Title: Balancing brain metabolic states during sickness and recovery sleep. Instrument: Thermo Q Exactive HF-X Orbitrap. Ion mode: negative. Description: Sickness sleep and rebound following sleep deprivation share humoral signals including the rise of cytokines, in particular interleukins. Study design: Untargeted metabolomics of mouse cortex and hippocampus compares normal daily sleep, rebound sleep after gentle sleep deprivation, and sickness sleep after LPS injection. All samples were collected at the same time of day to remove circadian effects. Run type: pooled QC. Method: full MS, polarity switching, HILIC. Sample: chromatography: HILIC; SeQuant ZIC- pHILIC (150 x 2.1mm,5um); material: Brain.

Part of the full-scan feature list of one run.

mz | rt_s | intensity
628.7709 | 965 | 6.6e5
487.8187 | 965 | 6.2e5
620.7839 | 965 | 5.9e5
454.8328 | 965 | 5.8e5
593.7831 | 965 | 5.3e5
529.8099 | 965 | 3.7e5
567.8017 | 965 | 3.7e5
562.7989 | 965 | 3.7e5
613.7797 | 965 | 3.3e5
350.8700 | 966 | 3.8e6
416.8418 | 966 | 3.8e6
140.9781 | 966 | 3.7e6
138.0196 | 966 | 3.5e6
456.8346 | 966 | 1.4e6
134.0471 | 966 | 1.2e6
401.8504 | 966 | 7.5e5
522.8061 | 966 | 7.5e5
363.8597 | 966 | 7.1e5
381.8543 | 966 | 6.6e5
446.8231 | 966 | 6.1e5
156.9518 | 966 | 5.4e5
284.8983 | 966 | 5.0e5
552.7877 | 966 | 4.1e5
486.8157 | 966 | 4.0e5
462.8197 | 966 | 3.5e5
115.0763 | 967 | 4.6e6
310.8775 | 967 | 4.4e6
472.8082 | 967 | 7.4e5
380.8512 | 967 | 6.2e5
288.8956 | 967 | 5.7e5
538.7803 | 967 | 5.4e5
246.9041 | 967 | 5.0e5
409.8375 | 967 | 4.5e5
222.9238 | 967 | 3.7e5
389.8414 | 967 | 3.3e5
314.8795 | 967 | 3.3e5
178.9339 | 968 | 4.7e6
87.0451 | 968 | 3.4e6
432.8157 | 968 | 2.2e6
366.8438 | 968 | 2.1e6
95.9856 | 968 | 2.0e6
274.8870 | 968 | 1.5e6
340.8586 | 968 | 6.7e5
462.7973 | 968 | 3.6e5
180.9321 | 968 | 3.4e5
502.7898 | 968 | 3.2e5
260.8796 | 969 | 4.9e6
94.9805 | 969 | 4.7e6
326.8514 | 969 | 3.0e6
234.8945 | 969 | 1.9e6
200.9419 | 969 | 1.6e6
382.8179 | 969 | 1.4e6
448.7898 | 969 | 1.4e6
262.8778 | 969 | 6.3e5
488.7825 | 969 | 5.1e5
296.8948 | 969 | 5.1e5
396.8251 | 969 | 5.0e5
184.9293 | 969 | 4.6e5
328.8496 | 969 | 4.4e5
252.9050 | 969 | 4.3e5
384.8161 | 969 | 3.5e5
157.1233 | 970 | 4.0e6
198.9052 | 970 | 3.9e6
342.8253 | 970 | 2.5e6
464.7635 | 970 | 1.1e6
156.9518 | 970 | 8.6e5
161.9574 | 970 | 7.3e5
140.9395 | 970 | 6.1e5
244.9316 | 970 | 5.6e5
344.8235 | 970 | 5.1e5
304.8695 | 970 | 5.1e5
356.8327 | 970 | 4.9e5
412.7992 | 970 | 4.5e5
520.7305 | 970 | 3.9e5
320.8434 | 972 | 1.5e6
290.8609 | 972 | 1.4e6
398.7917 | 972 | 1.3e6
480.7375 | 972 | 1.1e6
194.9079 | 972 | 1.0e6
400.7899 | 972 | 4.6e5
536.7042 | 972 | 4.3e5
282.8875 | 972 | 4.1e5
482.7357 | 972 | 3.3e5
174.9764 | 972 | 3.0e5
322.8416 | 972 | 3.0e5
334.8508 | 972 | 3.0e5
358.7993 | 973 | 3.0e6
278.8517 | 973 | 1.1e6
372.8065 | 973 | 5.3e5
420.7998 | 973 | 4.8e5
428.7729 | 973 | 4.4e5
618.6503 | 973 | 3.1e5
414.7658 | 974 | 1.6e6
496.7117 | 974 | 1.1e6
416.7639 | 974 | 5.2e5
458.7557 | 974 | 3.5e5
160.9322 | 974 | 3.0e5
78.9590 | 975 | 2.9e6
498.7095 | 975 | 5.3e5
160.9532 | 975 | 4.1e5
552.6785 | 975 | 3.5e5
596.6684 | 975 | 3.5e5
634.6244 | 975 | 3.3e5
160.9524 | 975 | 3.0e5
157.1233 | 976 | 4.2e6
121.0294 | 976 | 4.0e6
129.0920 | 976 | 2.7e6
216.9157 | 976 | 2.1e6
171.1390 | 976 | 1.5e6
74.9678 | 976 | 6.6e5
210.8819 | 976 | 6.5e5
252.8666 | 976 | 4.3e5
260.9056 | 977 | 4.6e6
115.0764 | 977 | 4.6e6
138.0196 | 977 | 3.8e6
250.8684 | 977 | 3.3e6
430.7396 | 977 | 2.7e6
298.8614 | 977 | 1.9e6
306.8348 | 977 | 1.7e6
312.8688 | 977 | 1.7e6
436.7736 | 977 | 1.7e6
156.9135 | 977 | 1.5e6
338.8154 | 977 | 1.4e6
134.0471 | 977 | 1.3e6
432.7376 | 977 | 1.2e6
350.8246 | 977 | 1.1e6
141.9735 | 977 | 1.1e6
398.8176 | 977 | 9.6e5
119.0015 | 977 | 9.0e5
254.8717 | 977 | 8.7e5
474.7296 | 977 | 7.8e5
172.9259 | 977 | 6.2e5
116.9696 | 977 | 5.3e5
650.5986 | 977 | 5.1e5
568.6526 | 977 | 4.9e5
536.7301 | 977 | 4.8e5
116.9571 | 977 | 4.6e5
238.8651 | 977 | 4.0e5
390.7787 | 977 | 3.9e5
360.8619 | 977 | 3.7e5
476.7275 | 977 | 3.3e5
378.7695 | 977 | 3.3e5
236.8540 | 977 | 3.1e5
512.6854 | 978 | 2.0e6
177.9313 | 978 | 1.5e6
388.7807 | 978 | 1.2e6
237.8645 | 978 | 8.1e5
612.6423 | 978 | 6.1e5
183.9652 | 978 | 5.7e5
240.8574 | 978 | 4.9e5
450.7811 | 978 | 4.1e5
488.7371 | 978 | 3.8e5
242.8950 | 978 | 3.6e5
218.9139 | 978 | 3.4e5
97.9837 | 979 | 5.6e5
308.8330 | 979 | 4.0e5
268.8790 | 979 | 3.5e5
652.5965 | 979 | 3.2e5
116.9497 | 981 | 4.1e5
160.9455 | 981 | 3.3e5
160.9334 | 981 | 2.9e5
116.9621 | 982 | 3.3e5
564.6489 | 983 | 4.4e5
526.6929 | 985 | 5.8e5
73.0294 | 986 | 1.8e6
134.0471 | 986 | 1.1e6
444.7471 | 986 | 5.6e5
540.7004 | 987 | 3.6e5
101.0607 | 988 | 4.1e6
502.7444 | 990 | 8.0e5
464.7882 | 991 | 1.7e6
171.1391 | 991 | 1.4e6
678.7092 | 991 | 3.6e5
716.6651 | 991 | 3.1e5
456.8017 | 991 | 3.1e5
138.0196 | 992 | 3.5e6
426.8323 | 992 | 1.5e6
89.0244 | 992 | 9.7e5
448.8145 | 992 | 9.4e5
290.8610 | 992 | 7.6e5
486.7704 | 992 | 5.1e5
640.7531 | 992 | 5.0e5
700.6913 | 992 | 3.1e5
78.9590 | 993 | 2.8e6
234.8945 | 993 | 7.6e5
662.7352 | 993 | 3.0e5
157.1233 | 994 | 4.1e6
388.8766 | 994 | 1.8e6
171.1391 | 994 | 1.6e6
602.7970 | 994 | 7.5e5
624.7791 | 994 | 4.1e5
432.8406 | 996 | 4.0e5
143.1077 | 998 | 3.4e6
176.9607 | 998 | 1.5e6
93.0013 | 998 | 1.0e6
174.9749 | 998 | 9.2e5
101.0607 | 999 | 4.3e6
564.8407 | 999 | 1.4e6
157.1233 | 1000 | 4.5e6
93.0345 | 1000 | 4.2e6
112.0515 | 1000 | 1.9e6
134.0471 | 1000 | 1.3e6
410.8585 | 1000 | 1.2e6
196.9386 | 1001 | 4.3e6
174.0408 | 1001 | 1.7e6
214.9366 | 1001 | 9.0e5
121.0294 | 1002 | 4.4e6
138.0196 | 1003 | 3.8e6
101.0607 | 1004 | 4.4e6
143.1077 | 1004 | 3.5e6
129.0920 | 1004 | 2.6e6
89.0244 | 1004 | 9.6e5
586.8228 | 1004 | 9.5e5
87.0451 | 1005 | 3.2e6
176.9607 | 1005 | 1.6e6
570.8486 | 1007 | 4.7e5
78.9590 | 1008 | 3.5e6
372.9024 | 1008 | 2.8e6
394.8844 | 1008 | 5.4e5
176.9358 | 1008 | 3.9e5
94.9903 | 1009 | 2.6e6
112.0516 | 1009 | 2.0e6
740.8058 | 1009 | 3.1e5
138.0196 | 1012 | 3.7e6
214.9366 | 1012 | 1.0e6
116.9285 | 1012 | 7.5e5
115.0763 | 1013 | 4.7e6
73.0294 | 1013 | 2.0e6
219.1753 | 1014 | 3.4e6
106.0409 | 1014 | 8.3e5
171.1391 | 1016 | 1.6e6
134.0471 | 1017 | 1.3e6
174.9521 | 1018 | 1.0e6
196.9385 | 1019 | 3.6e6
174.9739 | 1019 | 5.3e5
115.0399 | 1020 | 8.6e5
156.9481 | 1020 | 6.9e5
157.9493 | 1020 | 3.9e5
112.0515 | 1021 | 1.8e6
174.9380 | 1021 | 8.5e5
78.9590 | 1022 | 3.3e6
219.1753 | 1022 | 3.3e6
94.9901 | 1022 | 2.2e6
174.9610 | 1025 | 9.6e5
272.8875 | 1026 | 4.6e5
84.0090 | 1027 | 1.7e6
191.0197 | 1027 | 5.6e5
101.0607 | 1028 | 4.3e6
129.0920 | 1028 | 2.5e6
73.0294 | 1028 | 2.0e6
115.0399 | 1028 | 9.4e5
272.9241 | 1028 | 7.0e5
724.8329 | 1028 | 4.1e5
121.0294 | 1029 | 4.2e6
93.0345 | 1029 | 4.2e6
78.9590 | 1029 | 3.1e6
548.8666 | 1029 | 2.1e6
171.1391 | 1029 | 1.6e6
352.9247 | 1029 | 8.6e5
238.8917 | 1029 | 8.1e5
96.9695 | 1030 | 1.9e6
93.0012 | 1030 | 9.7e5
143.1076 | 1031 | 3.4e6
275.8818 | 1031 | 9.7e5
100.9855 | 1031 | 3.9e5
138.0196 | 1032 | 3.8e6
216.9252 | 1032 | 6.0e5
174.9634 | 1032 | 3.4e5
78.9590 | 1034 | 3.1e6
89.0244 | 1035 | 1.0e6
73.0294 | 1036 | 2.0e6
143.1076 | 1037 | 3.4e6
129.0920 | 1037 | 2.5e6
84.0090 | 1039 | 1.5e6
171.1390 | 1040 | 1.6e6
121.0294 | 1044 | 4.3e6
101.0607 | 1044 | 4.2e6
138.0195 | 1044 | 3.8e6
112.0515 | 1044 | 1.7e6
174.0408 | 1044 | 1.6e6
84.0090 | 1044 | 1.3e6
174.9521 | 1044 | 1.0e6
93.0345 | 1045 | 4.1e6
196.9385 | 1045 | 3.8e6
73.0294 | 1045 | 1.9e6
116.9284 | 1045 | 1.3e6
129.0920 | 1046 | 2.5e6
94.9929 | 1047 | 3.1e5
89.0244 | 1048 | 1.0e6
176.9607 | 1049 | 1.4e6
151.0400 | 1049 | 7.6e5
78.9590 | 1050 | 3.0e6
112.0515 | 1050 | 1.7e6
171.1390 | 1050 | 1.5e6
174.9762 | 1050 | 6.5e5
138.0195 | 1052 | 3.6e6
143.1076 | 1053 | 3.4e6
129.0920 | 1053 | 2.7e6
73.0294 | 1053 | 2.0e6
84.0090 | 1053 | 1.6e6
374.8663 | 1053 | 5.9e5
158.9502 | 1053 | 3.8e5
93.0345 | 1054 | 4.0e6
219.1753 | 1054 | 3.3e6
212.9125 | 1054 | 1.2e6
174.9383 | 1055 | 8.2e5
102.0559 | 1055 | 7.0e5
196.9385 | 1057 | 2.8e6
176.9607 | 1057 | 1.6e6
214.9366 | 1057 | 1.1e6
101.0607 | 1058 | 4.5e6
78.9590 | 1058 | 3.0e6
129.0920 | 1058 | 2.6e6
175.9598 | 1058 | 1.4e6
174.9526 | 1058 | 9.3e5
87.7311 | 1058 | 3.1e5
156.9424 | 1058 | 3.0e5
121.0294 | 1060 | 4.4e6
87.0451 | 1060 | 3.3e6
96.9695 | 1060 | 1.9e6
73.0294 | 1060 | 1.8e6
171.1390 | 1060 | 1.6e6
212.9125 | 1060 | 1.1e6
94.9805 | 1061 | 4.6e6
93.0345 | 1061 | 4.3e6
138.0195 | 1061 | 3.8e6
106.0409 | 1061 | 7.2e5
219.1753 | 1062 | 3.3e6
152.0352 | 1062 | 5.8e5
94.9910 | 1063 | 1.9e6
176.9606 | 1063 | 1.4e6
726.7937 | 1063 | 1.1e6
174.9732 | 1063 | 3.0e5
87.0451 | 1064 | 3.3e6
212.9125 | 1064 | 1.1e6
73.0294 | 1065 | 1.9e6
94.9805 | 1066 | 4.4e6
96.9695 | 1067 | 2.0e6
73.0294 | 1069 | 2.0e6
112.0515 | 1069 | 1.8e6
93.0012 | 1069 | 1.1e6
93.0345 | 1070 | 4.3e6
87.0451 | 1070 | 3.3e6
219.1753 | 1070 | 3.2e6
196.9385 | 1070 | 2.5e6
216.9252 | 1070 | 6.8e5
143.1076 | 1071 | 3.4e6
171.1390 | 1071 | 1.6e6
174.9522 | 1071 | 1.1e6
89.0243 | 1071 | 9.9e5
176.9607 | 1073 | 1.5e6
550.8303 | 1073 | 5.8e5
156.9425 | 1074 | 3.0e5
94.9910 | 1075 | 1.9e6
174.0408 | 1075 | 1.8e6
121.0294 | 1076 | 4.3e6
89.0243 | 1076 | 9.7e5
94.9929 | 1076 | 4.5e5
138.0195 | 1078 | 3.6e6
94.9805 | 1079 | 4.4e6
112.0515 | 1079 | 1.9e6
171.1390 | 1079 | 1.7e6
179.0560 | 1079 | 1.1e6
332.9101 | 1079 | 3.7e5
73.0294 | 1080 | 1.9e6
84.0090 | 1081 | 1.6e6
176.9607 | 1081 | 1.5e6
121.0294 | 1084 | 4.3e6
101.0607 | 1085 | 4.2e6
174.9373 | 1085 | 7.5e5
78.9590 | 1087 | 2.9e6
171.1390 | 1087 | 1.8e6
174.9524 | 1088 | 8.8e5
174.9382 | 1089 | 8.3e5
115.0763 | 1090 | 4.8e6
138.0196 | 1090 | 3.9e6
143.1076 | 1090 | 3.3e6
174.0408 | 1090 | 2.3e6
174.9742 | 1090 | 6.6e5
94.9806 | 1091 | 4.5e6
121.0294 | 1091 | 4.4e6
73.0294 | 1091 | 2.0e6
84.0090 | 1091 | 1.5e6
102.0559 | 1091 | 5.9e5
219.1753 | 1092 | 3.2e6
116.9284 | 1092 | 8.4e5
176.9607 | 1093 | 1.4e6
179.0559 | 1093 | 1.2e6
121.0294 | 1094 | 4.4e6
78.9590 | 1094 | 2.9e6
112.0515 | 1094 | 1.8e6
143.1076 | 1096 | 3.4e6
138.0195 | 1097 | 3.7e6
171.1390 | 1097 | 1.7e6
256.8713 | 1097 | 4.6e5
101.0607 | 1098 | 4.5e6
174.9521 | 1098 | 9.2e5
115.0399 | 1098 | 8.6e5
179.0559 | 1099 | 1.3e6
89.0244 | 1099 | 1.1e6
